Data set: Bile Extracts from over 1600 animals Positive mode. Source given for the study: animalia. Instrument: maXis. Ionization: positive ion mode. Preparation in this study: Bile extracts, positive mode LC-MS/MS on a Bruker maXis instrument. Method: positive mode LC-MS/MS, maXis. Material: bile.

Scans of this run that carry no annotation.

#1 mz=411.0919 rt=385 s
>60%: 376.330	411.090. 25-60%: 377.332	408.348. 5-25%: 97.108	126.063	130.037	130.055	134.122	149.020	149.114	163.076	174.977	225.053	294.286	301.057	306.251	307.259	348.313	348.340	351.301	409.352.

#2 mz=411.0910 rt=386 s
>60%: 376.329. 25-60%: 377.335. 5-25%: 98.077	126.066	128.082	184.072	376.271	378.342	408.357	411.088. <5%: 109.102	110.067	131.090	149.023	167.041	190.970	227.170	228.981	301.145	348.314	376.201	409.372.

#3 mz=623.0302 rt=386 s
>60%: 540.008	623.034. 25-60%: 301.141	393.973	475.992	477.989	558.016. 5-25%: 184.073	269.928	289.941	291.942	327.079	331.954	351.958	373.962	413.977	415.973	455.984	457.984	478.992	541.010. <5%: 476.996.

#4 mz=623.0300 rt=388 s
>60%: 540.004	623.034. 25-60%: 477.991	558.025. 5-25%: 184.074	289.943	291.941	301.140	327.082	329.956	331.952	351.948	393.968	413.978	415.969	455.987	475.991	541.010. <5%: 247.928	287.946	411.984	457.987.

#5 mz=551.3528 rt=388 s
>60%: 551.353. 5-25%: 184.070	207.999	341.309	461.260. <5%: 104.110	171.059	177.002	185.085	189.979	194.999	199.091	284.975	301.141	303.141	341.267	342.303	367.332	462.254	491.254	492.255	548.302.

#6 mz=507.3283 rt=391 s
>60%: 507.328. 5-25%: 104.111	184.069	367.322. <5%: 111.042	155.011	171.063	181.036	185.071	195.008	233.238	341.308	354.123	367.368	368.325	381.167	421.217	445.267	461.253.

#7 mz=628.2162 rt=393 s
>60%: 301.141. 5-25%: 184.071	302.142	349.056. <5%: 125.973	167.147	170.989	185.083	186.075	245.082	298.044	301.072	303.145	347.271	349.016	350.298	355.045	505.221	560.259	569.274	571.323	624.036.

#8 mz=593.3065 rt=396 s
>60%: 301.140	315.155. 5-25%: 245.079	302.141	315.089	316.161. <5%: 160.078	207.994	259.068	302.087	303.142	311.252	315.047	317.154	319.152	333.169	339.287	356.175	420.282	473.294	505.219	572.265.

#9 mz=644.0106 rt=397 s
>60%: 315.154. 5-25%: 104.098	165.094	184.075	188.088	245.068	258.060	301.106	301.139	316.147	341.304	349.063	350.047	350.310	351.228	365.108	459.246	467.315. <5%: 230.151	254.911	369.202	409.103.

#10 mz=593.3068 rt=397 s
>60%: 315.155. 25-60%: 301.139. 5-25%: 245.081	302.136	316.149. <5%: 126.068	134.062	149.054	158.107	186.089	214.983	246.094	251.950	259.091	303.151	313.175	315.087	317.159	491.253	494.327	512.334	572.199.

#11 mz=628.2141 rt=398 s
>60%: 301.138. 5-25%: 302.146	349.055	351.237. <5%: 135.007	184.077	199.027	283.009	297.190	301.034	303.127	303.157	324.165	328.651	347.249	489.342	505.228	543.001	561.259	569.313	625.032	625.395.

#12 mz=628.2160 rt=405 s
>60%: 301.142. 5-25%: 184.076	302.141	349.063. <5%: 121.051	155.032	223.995	230.106	304.162	345.246	348.097	349.020	351.172	367.071	368.190	560.235	560.267	560.319	561.260	625.339	626.374.

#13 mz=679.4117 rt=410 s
>60%: 301.138	401.262. 5-25%: 184.074	302.143	401.199	402.213	402.266. <5%: 173.119	185.076	186.144	245.073	303.133	342.307	400.276	403.263	560.251.

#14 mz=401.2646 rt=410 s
>60%: 401.261. 5-25%: 107.082	137.006	137.048	184.075	264.271	269.220	282.187	399.302. <5%: 124.087	143.082	147.081	163.099	171.124	214.166	233.149	333.131	343.198	399.262.

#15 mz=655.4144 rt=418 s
>60%: 301.139. 25-60%: 302.138	377.263. 5-25%: 126.058	135.113	175.045	184.075	250.082	301.068	373.176	378.259	378.288	487.227.

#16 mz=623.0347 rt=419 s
>60%: 540.008	623.034. 25-60%: 393.970	477.989	558.017. 5-25%: 125.991	287.950	289.941	291.938	301.147	331.954	351.963	353.951	373.966	395.966	413.978	415.973	455.973	475.993	478.960	541.013	559.026.

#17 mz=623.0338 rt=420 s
>60%: 540.006	623.034. 25-60%: 393.966	477.992	558.013. 5-25%: 269.930	289.943	291.939	301.138	331.951	333.947	351.960	352.948	353.954	373.969	413.976	415.973	455.979	457.985	475.992	478.988	541.017.

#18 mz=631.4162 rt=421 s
>60%: 301.138. 5-25%: 184.068	299.196	302.143	353.208. <5%: 114.066	223.050	232.960	244.112	251.043	300.199	301.058	353.261	369.349	374.293	628.377.

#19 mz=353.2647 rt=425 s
>60%: 184.073. 25-60%: 264.269	353.263. 5-25%: 95.096	111.087	115.060	124.076	125.003	137.065	223.052	256.264	265.265	313.204	331.211	332.215.

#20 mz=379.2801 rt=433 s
>60%: 379.279. 5-25%: 175.035	189.170	337.213. <5%: 140.036	146.008	148.990	167.022	233.191	271.244	338.211	339.221	340.211.

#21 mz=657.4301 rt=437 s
>60%: 301.140. 25-60%: 375.224. 5-25%: 302.143	303.147	325.213	376.233	379.279. <5%: 135.005	184.070	186.075	248.013	301.052	326.238	335.258	342.162	349.158	350.213	379.175	380.282	623.029	654.493.

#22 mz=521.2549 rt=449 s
>60%: 521.253. 5-25%: 184.075	449.273	462.247. <5%: 104.112	108.090	299.061	301.144	302.151	303.146	361.276	433.199	434.222	448.217	450.285	463.237	463.281	479.305	486.288	493.266	494.260	519.263.

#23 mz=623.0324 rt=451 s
>60%: 540.006	623.030. 25-60%: 477.990	558.014. 5-25%: 125.993	274.934	289.944	290.933	291.929	331.953	351.955	353.953	391.979	393.966	395.971	413.976	415.978	416.959	455.991	457.983	475.997	540.993.

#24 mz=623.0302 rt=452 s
>60%: 540.005	623.031. 25-60%: 393.969	477.990	558.013. 5-25%: 287.948	289.942	309.948	329.954	331.951	333.952	351.956	353.954	373.950	413.976	415.970	416.961	455.981	457.985	475.985	478.985	602.010.

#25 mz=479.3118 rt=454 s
>60%: 479.311. 5-25%: 140.070	184.076.

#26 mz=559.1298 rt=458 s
>60%: 559.129. <5%: 223.063	224.060	225.045	226.042	227.041	285.006	285.999	287.012	299.059	300.058	301.061	356.067	357.071	358.070.

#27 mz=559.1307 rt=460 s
>60%: 559.130. <5%: 163.152	184.082	208.151	223.050	224.071	225.049	226.053	227.040	245.159	271.005	286.020	287.010	301.049	305.008	334.310	357.050	358.065	385.956	522.156	539.245	557.422.

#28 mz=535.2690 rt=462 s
>60%: 535.272. 5-25%: 285.012	463.287	476.257	507.272. <5%: 113.061	126.074	148.000	223.068	225.009	225.040	298.131	299.061	328.227	355.076	359.021	463.199	464.280	477.256	484.248	520.207	533.254.

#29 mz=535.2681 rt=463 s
>60%: 535.271. 5-25%: 95.087	148.007	285.003	355.066	463.284	476.251	507.270	509.290	533.265. <5%: 109.106	272.135	299.053	437.261	447.234	465.304	484.251	492.245	506.235	507.233	508.263	533.226.

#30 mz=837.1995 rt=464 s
>60%: 184.073	837.198. 5-25%: 146.983	167.056	169.064	185.078	225.038	239.096	240.100	299.068	300.060	301.041	302.057	327.219	355.070	356.065	357.066	358.078	359.028	361.030	511.296	776.597.

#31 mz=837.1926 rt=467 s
>60%: 184.072	837.194. 5-25%: 146.983	167.054	185.074	207.999	216.939	225.046	226.951	239.097	240.094	286.010	299.055	300.058	355.056	356.066	357.065	359.027	360.020	415.035	431.089	650.609.

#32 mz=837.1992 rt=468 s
>60%: 837.203. 25-60%: 184.073. 5-25%: 146.982	167.054	225.044	226.957	239.097	240.096	241.099	299.056	301.058	355.070	356.066	357.070. <5%: 158.964	185.073	286.004	343.007	359.006	375.079	418.046	651.508.

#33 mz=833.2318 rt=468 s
>60%: 184.074	355.069. 25-60%: 239.094	299.057. 5-25%: 167.056	185.075	225.046	226.048	240.094	285.007	300.059	301.062	356.073	357.070	359.030	360.026	373.086	415.039	418.997	429.082	637.422	695.499.

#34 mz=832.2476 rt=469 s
>60%: 184.074	355.068. 25-60%: 239.095	299.060	356.070. 5-25%: 167.053	185.077	225.044	240.099	296.106	300.060	301.061	357.070	359.031	373.078	415.014	429.086	503.101	504.113	636.427	695.498	832.237.

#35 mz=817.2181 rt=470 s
>60%: 184.074. 5-25%: 185.079	225.043	239.096	299.062	300.067	355.068	359.024	415.038. <5%: 167.057	169.060	186.086	226.957	240.099	285.009	301.061	305.017	344.978	356.071	357.064	361.025	373.083.

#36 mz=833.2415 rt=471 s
>60%: 184.074. 25-60%: 239.095	355.068. 5-25%: 146.984	167.058	185.081	221.086	225.044	240.077	240.102	285.003	299.063	300.060	301.051	356.070	357.070	359.031	360.035	373.087	415.036	512.428. <5%: 503.108.

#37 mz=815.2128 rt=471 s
>60%: 184.074. 5-25%: 167.057	239.095	299.063	355.072. <5%: 168.052	185.082	200.948	225.038	226.950	281.046	285.014	300.061	303.004	344.976	356.071	357.058	359.026	360.030	373.079	415.028	418.985.

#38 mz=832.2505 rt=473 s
>60%: 184.074. 25-60%: 239.095	299.059	355.074. 5-25%: 149.042	167.058	221.090	225.045	239.055	240.095	281.051	285.009	300.063	301.054	344.980	356.068	357.072	359.027	373.081	415.038	416.026	429.071.

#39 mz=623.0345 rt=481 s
>60%: 540.007	623.030. 25-60%: 393.971	475.991	477.989	558.018. 5-25%: 125.992	269.946	289.934	290.923	329.957	331.902	331.953	351.958	353.962	411.976	413.975	415.974	455.981	457.980	540.967	621.099.

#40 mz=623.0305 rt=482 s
>60%: 540.005	623.029. 25-60%: 393.968	477.984	558.017. 5-25%: 289.938	290.926	329.958	331.954	351.949	352.948	393.918	395.960	413.972	415.966	455.981	457.985	475.993	478.988	541.008	620.096	621.099.

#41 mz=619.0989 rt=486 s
>60%: 540.001	619.096. 25-60%: 393.967	455.991	475.998	477.975	558.015. 5-25%: 167.999	243.939	289.939	309.939	329.955	331.961	349.961	413.937	413.971	415.976	435.975	455.927	477.937	493.997	541.011.

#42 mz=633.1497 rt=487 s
>60%: 633.149. <5%: 223.066	226.953	285.011	287.004	299.062	301.064	357.069	361.026.

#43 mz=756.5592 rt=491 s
>60%: 756.568. 25-60%: 184.071. 5-25%: 200.958	226.956	365.130	514.448	638.447	697.530. <5%: 95.086	135.002	158.960	159.120	299.061	301.100	301.119	358.141	364.266	366.145	367.322	413.258	472.910	515.462.

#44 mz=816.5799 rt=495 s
>60%: 184.075. 5-25%: 167.057	239.095	299.055	355.069	356.070	359.031. <5%: 149.051	168.060	185.077	200.956	225.044	240.093	281.060	285.006	300.064	357.066	360.025	373.066	415.034	416.036	429.091.

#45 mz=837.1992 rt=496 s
>60%: 837.195. 25-60%: 184.073. 5-25%: 226.948	239.093	299.061	300.065	355.069	356.065	357.067. <5%: 146.973	167.057	241.090	301.062	302.055	355.041	358.053	359.025	361.028	638.454	650.585	651.356	652.612.

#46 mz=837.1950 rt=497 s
>60%: 837.198. 5-25%: 167.056	184.073	226.951	239.093	299.060	355.071	356.072	357.067. <5%: 146.984	169.058	225.042	240.087	241.098	300.055	301.063	359.024	361.023	362.933	430.910	651.361	776.594.

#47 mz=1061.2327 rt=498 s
>60%: 1061.241. 5-25%: 134.992	172.030	200.949	226.951	270.956	270.990	300.107	301.155	336.923	378.911	427.515	449.986	514.868	664.471	665.457	670.469	697.515	723.432	723.547	724.531	794.593.

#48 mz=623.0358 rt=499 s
>60%: 540.006	623.035. 25-60%: 393.971	477.982	558.019. 5-25%: 158.967	200.949	269.943	287.945	331.949	333.955	351.939	352.949	391.951	411.982	413.976	415.973	455.986	457.982	475.987	478.987	541.019.

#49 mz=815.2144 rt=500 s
>60%: 184.074. 5-25%: 167.057	185.079	225.044	239.092	285.009	299.061	355.069	356.075	359.025. <5%: 125.001	200.952	221.083	240.099	300.067	336.929	352.903	357.069	360.027	373.080	415.039	418.995.

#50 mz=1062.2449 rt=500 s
>60%: 184.077	200.951	226.950	270.973	310.933	378.927	652.904. 25-60%: 136.010	224.071	242.805	271.904	347.026	429.099	430.371	448.929	478.117	499.133	514.434	664.465	723.563	724.500	724.554.

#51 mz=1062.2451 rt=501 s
>60%: 1062.238. 5-25%: 135.005	158.967	183.207	200.952	225.006	226.956	270.974	301.066	357.074	362.921	377.240	448.929	540.434	548.915	664.465	697.541	723.525	724.532	725.626	795.608	806.533.

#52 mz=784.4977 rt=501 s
>60%: 184.074. 5-25%: 164.009	174.949	185.077	200.947	621.480	643.464	644.470	645.482	741.447	781.180	782.187	784.498. <5%: 120.971	146.978	310.923	335.257	336.931	622.497	646.477	742.450	781.135.

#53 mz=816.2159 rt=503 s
>60%: 184.074. 5-25%: 167.056	185.074	225.040	239.095	285.010	299.061	300.058	355.068	359.029. <5%: 124.999	150.047	200.954	240.098	303.014	336.930	344.983	356.068	357.069	373.082	415.041	418.994.

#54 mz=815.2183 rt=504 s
>60%: 184.074. 5-25%: 167.056	239.092	240.096	299.064	355.070	356.061	359.030. <5%: 185.078	200.950	225.042	226.947	285.009	300.062	301.061	303.020	344.972	357.066	361.023	373.082	415.038	418.997.

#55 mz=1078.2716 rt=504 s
>60%: 1078.263. 5-25%: 135.005	200.952	226.950	244.985	270.970	336.937	356.067	430.071	697.527	806.454	807.496. <5%: 184.039	216.926	349.057	540.896	723.552	776.622	1075.781.

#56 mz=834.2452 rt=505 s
>60%: 184.074	239.096	299.057	355.070. 25-60%: 167.053	300.065	356.073	359.031. 5-25%: 185.081	221.085	225.038	226.953	240.097	285.008	301.060	344.977	357.059	358.064	360.025	373.082	415.031	429.086.

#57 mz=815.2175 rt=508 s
>60%: 184.073. 5-25%: 167.056	185.078	200.953	239.094	240.090	285.007	299.058	300.065	355.066	356.069	357.064	359.033. <5%: 221.089	225.042	226.950	336.924	373.081	415.033	418.993	429.089	671.499.

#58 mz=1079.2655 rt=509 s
>60%: 1077.271	1079.267. <5%: 200.946	220.092	224.143	226.950	227.962	242.952	299.025	336.922	360.035	429.098	457.096	597.482	612.134	738.561	784.485	785.475	946.512	946.567	1076.979	1077.049.

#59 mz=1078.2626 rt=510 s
>60%: 1078.263. <5%: 167.059	223.066	226.953	299.062	300.056	302.077	336.931	355.072	356.068	357.065	361.015	371.096	373.098	430.092	519.247	567.330	598.858	723.525	784.414	784.485	939.569.

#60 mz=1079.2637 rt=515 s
>60%: 1077.265	1079.266. <5%: 939.578	939.610	940.582	941.602	1076.873	1076.970.

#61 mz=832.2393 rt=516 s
>60%: 184.074	239.097	299.062	355.070. 25-60%: 167.054	300.064	356.075	359.030. 5-25%: 225.019	225.041	226.947	240.093	281.051	285.004	357.047	357.067	360.034	373.066	373.078	415.035	418.993	429.092.

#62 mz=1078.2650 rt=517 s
>60%: 1078.269. <5%: 223.066	287.013	297.081	299.067	300.064	301.057	355.066	356.065	357.063	358.068	359.021	371.108	372.101	373.101	429.084	430.089	431.089	447.126	939.598	940.613	1076.715.

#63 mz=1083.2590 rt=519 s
>60%: 1079.266	1080.266	1081.267. 5-25%: 1078.274	1083.264. <5%: 226.954	784.482	1078.094	1080.012	1081.026.
